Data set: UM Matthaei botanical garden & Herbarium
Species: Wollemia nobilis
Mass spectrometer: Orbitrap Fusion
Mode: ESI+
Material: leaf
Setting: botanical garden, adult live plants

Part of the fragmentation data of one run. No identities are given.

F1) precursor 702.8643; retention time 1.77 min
226.951:999 362.926:191 158.964:147 90.977:68 294.938:56 430.912:29 336.882:17 336.926:14 519.656:10

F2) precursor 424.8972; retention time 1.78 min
220.935:999 90.977:669 288.922:586 158.965:67 269.811:37 95.027:34 121.974:32 93.860:31 103.087:30

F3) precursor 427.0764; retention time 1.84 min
261.028:999 279.039:519 321.049:370 291.039:183 427.076:180 243.017:150 265.023:140 201.007:111 219.017:105 189.007:102 273.029:87 351.060:68 170.996:67 237.028:60 333.049:46 158.996:44 231.017:42 247.013:36 177.007:35 399.080:34 182.997:32 98.977:28 381.071:24 309.048:22 161.012:20 336.890:19 144.980:18 279.070:18

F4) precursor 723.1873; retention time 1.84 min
441.091:999 381.070:524 399.081:521 261.028:514 321.050:466 279.039:228 291.039:152 351.061:128 240.022:70 333.049:61 243.017:57 273.029:42 249.028:40 219.017:37 381.022:27 628.444:27 309.050:26 712.174:25 492.210:23 270.033:22 134.032:22 433.167:22 300.044:22 571.424:22 100.054:20

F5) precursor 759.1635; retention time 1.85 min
417.047:999 441.092:921 261.028:548 321.050:414 399.080:306 381.071:270 279.039:206 291.039:181 351.059:173 435.056:117 333.049:89 273.030:79 102.852:59 501.110:56 353.196:50 123.855:48 249.755:48 192.968:47

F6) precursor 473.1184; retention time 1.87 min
297.049:999 279.039:311 269.054:189 427.112:170 315.060:99 251.044:77 473.118:75 287.065:39 445.122:32 320.065:26 339.097:21 258.768:10

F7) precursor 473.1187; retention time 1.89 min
297.049:999 279.039:311 427.112:159 269.055:150 315.059:134 251.043:60 473.119:55 445.123:44 287.065:26 339.097:25 277.192:17 315.122:16 54.966:16

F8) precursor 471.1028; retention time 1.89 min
425.096:999 297.050:521 407.086:284 443.108:231 269.055:125 279.039:107 315.060:83 295.033:71 339.060:68 251.045:50 277.022:48 365.074:46 471.102:40 321.051:38 316.231:32 458.241:30 241.290:30 256.929:29 287.065:28 106.052:27

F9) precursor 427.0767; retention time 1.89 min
261.028:999 279.039:499 321.050:312 291.038:193 427.076:174 201.008:136 265.024:126 243.019:117 189.008:106 170.998:97 219.019:92 273.028:75 336.824:75 351.060:73 177.008:50 336.860:50 333.049:47 399.085:47 231.020:44 259.325:41 205.002:39 355.670:37 336.941:34 149.890:33

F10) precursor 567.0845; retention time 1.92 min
357.008:999 375.020:757 338.998:681 218.976:478 236.987:219 393.031:162 278.998:158 295.009:146 331.030:143 260.988:118 329.015:113 313.018:103 121.029:90 254.998:87 311.005:74 218.957:73 345.007:64 301.020:60 285.025:58 369.075:54 297.005:46

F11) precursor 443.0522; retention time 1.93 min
287.993:999 269.982:516 227.972:237 285.993:135 55.935:135 292.003:133 233.961:120 336.842:119 183.982:112 181.966:98 319.998:79 304.005:78 347.993:77 294.020:63 340.024:60 306.004:59 121.029:58 338.010:53 310.013:52 251.971:51 426.751:51 168.959:50 277.000:48 165.972:46 210.971:45 383.784:44 185.044:42 207.981:42

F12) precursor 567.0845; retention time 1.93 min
357.009:999 375.020:799 338.998:579 218.977:413 236.987:258 393.028:227 331.029:145 278.998:145 313.018:129 260.987:115 121.029:103 254.995:100 295.008:96 311.003:91 349.041:86 301.020:86 320.990:73 329.013:62 199.091:52 490.049:50 119.057:48 340.108:48 270.281:44 69.915:42 83.910:39 55.956:37

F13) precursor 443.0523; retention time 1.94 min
287.993:999 269.982:411 281.107:285 227.971:239 122.072:233 183.982:173 292.004:133 285.991:126 336.854:120 181.965:106 55.935:90 336.817:88 411.074:86 199.977:85 319.997:85 306.003:77 317.085:72 338.009:64 209.961:63 121.029:60 403.421:54 72.938:53 233.962:53 210.970:51 90.082:50

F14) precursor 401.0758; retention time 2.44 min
337.059:999 237.028:551 219.018:329 401.075:318 373.081:296 355.070:218 247.029:53 336.829:43 211.028:43 253.039:38 265.040:38 237.004:36 201.009:36 307.049:35 237.050:35 98.977:34 289.037:32 235.029:31 279.053:26 161.012:25 93.065:25 295.048:25 277.040:23 355.104:22 216.006:22 158.996:21

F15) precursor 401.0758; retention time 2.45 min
337.059:999 237.028:630 401.076:438 219.018:437 373.081:404 355.070:244 307.048:62 201.008:53 336.819:52 247.027:50 237.051:43 265.041:41 189.006:36 255.040:32 295.048:32 161.013:31 193.018:31 297.066:30 143.003:27 325.057:26 289.038:25 319.048:25 272.939:24 134.928:24 332.757:22 116.987:22 74.989:20

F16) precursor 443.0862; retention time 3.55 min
295.049:999 277.038:416 337.059:380 158.996:246 177.007:234 313.059:209 98.976:81 443.087:65 116.986:42 219.018:37 134.997:18 195.016:17 253.038:17 355.068:15 318.065:15 337.094:14 231.980:12 415.090:12 400.714:11 271.049:11 403.054:10 204.036:10

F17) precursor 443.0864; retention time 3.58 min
295.049:999 337.060:394 277.038:306 313.060:245 158.997:218 177.007:200 336.756:74 443.085:73 98.976:71 295.082:63 336.796:61 139.039:36 218.148:34 89.945:29

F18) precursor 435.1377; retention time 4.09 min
435.137:999 253.080:317 254.087:222 196.045:135 302.100:127 223.069:125 389.132:106 164.032:39 205.047:38 237.084:36 228.168:32 193.095:32 235.069:26 220.058:25 287.088:25 227.164:21 336.790:19 417.123:17 336.755:17 283.169:16 364.102:16 191.144:15 237.148:15 207.101:14 192.147:14 152.814:14 104.883:12

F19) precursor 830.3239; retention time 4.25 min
317.103:999 299.092:819 207.102:784 331.154:395 137.060:235 151.075:160 189.092:146 287.092:132 161.060:128 313.142:117 336.810:117 163.076:112 287.127:110 181.086:107 336.845:100 723.080:85 620.671:84 610.076:77 195.223:71 165.090:69 336.900:68 311.123:65 363.405:62 291.123:61

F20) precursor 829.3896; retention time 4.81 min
411.169:999 457.174:521 392.697:203 392.195:176 393.198:75 783.387:64 429.179:52 395.204:28 336.918:27 311.168:26 745.681:20 336.882:19 311.672:16 675.404:15 378.928:15 312.176:15

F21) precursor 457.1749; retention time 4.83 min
411.169:999 411.119:83 309.136:60 344.708:57 202.822:50

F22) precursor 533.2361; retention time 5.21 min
533.236:999 371.182:465 487.222:209 373.153:114 487.173:75 459.781:42 147.813:41 53.945:31

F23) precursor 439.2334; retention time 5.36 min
439.235:999 277.178:374 231.174:343 414.154:71 253.823:67 393.227:66 99.896:61

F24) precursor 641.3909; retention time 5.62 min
461.326:999 479.336:225 641.391:101 443.317:50 249.111:28 237.112:26 85.029:20 307.188:15 95.086:15 81.070:12 319.191:12 199.059:11

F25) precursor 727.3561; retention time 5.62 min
484.171:999 305.114:411 414.166:259 635.268:246 336.944:120 336.980:110 653.283:107 605.260:106 558.246:95 378.181:75 271.072:74 343.095:64 147.830:47 56.053:43

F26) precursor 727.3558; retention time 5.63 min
484.172:999 305.112:386 635.267:291 414.167:271 653.282:143 336.900:130 605.258:127 336.939:116 378.183:90 327.887:70 552.403:61 72.910:49 60.907:49

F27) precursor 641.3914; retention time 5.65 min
461.327:999 479.338:228 641.387:104 443.321:70 411.301:64 348.257:62 93.078:59 628.466:59 87.874:52 298.864:51

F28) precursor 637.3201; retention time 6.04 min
637.319:999 401.194:603 475.267:225 337.044:33 337.007:29 548.552:17 383.104:17 249.784:16

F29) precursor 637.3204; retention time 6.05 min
637.319:999 401.194:709 475.267:169 337.029:102 336.992:51 337.110:50 384.229:44 111.845:41 125.969:41 55.051:37

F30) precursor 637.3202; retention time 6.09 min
637.319:999 475.267:509 401.192:198 564.868:41 422.044:36 154.829:33 74.958:25 52.990:19

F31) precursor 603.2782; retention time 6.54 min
603.278:999 337.032:144 336.997:107 439.859:81 405.381:80 140.127:73 184.929:73

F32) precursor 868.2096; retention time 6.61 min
492.105:999 163.039:792 473.086:360 312.063:292 653.133:279 294.054:216 491.099:157 181.051:120 293.046:93 455.075:88 139.039:62 449.858:62 469.106:58 254.901:58 258.156:57 64.008:51

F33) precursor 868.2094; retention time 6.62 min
492.105:999 163.039:651 473.089:380 312.061:300 491.097:198 294.052:184 653.126:160 337.009:149 293.044:120 745.633:113 88.996:67 74.952:52 63.052:49

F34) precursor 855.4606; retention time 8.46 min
855.459:999 577.236:942 599.220:917 282.980:256 300.991:235 595.243:216 313.274:157 335.258:147 264.969:114 317.179:95 617.228:77 618.267:67 201.007:63 359.032:58 745.659:49 341.021:47 335.188:39 95.086:33 243.163:29 296.894:29 109.101:28 87.022:28 305.998:28 610.683:28 141.915:27 573.477:26 71.877:25

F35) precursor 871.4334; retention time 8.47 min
333.150:999 313.273:705 335.258:438 611.217:430 372.988:411 633.200:285 593.276:264 407.188:244 354.979:225 298.952:203 615.191:202 533.256:183 592.267:147 336.968:143 871.443:114 198.970:109 681.764:92 385.204:77 251.992:76 229.877:75 245.012:70 396.159:69 455.979:68 302.199:65
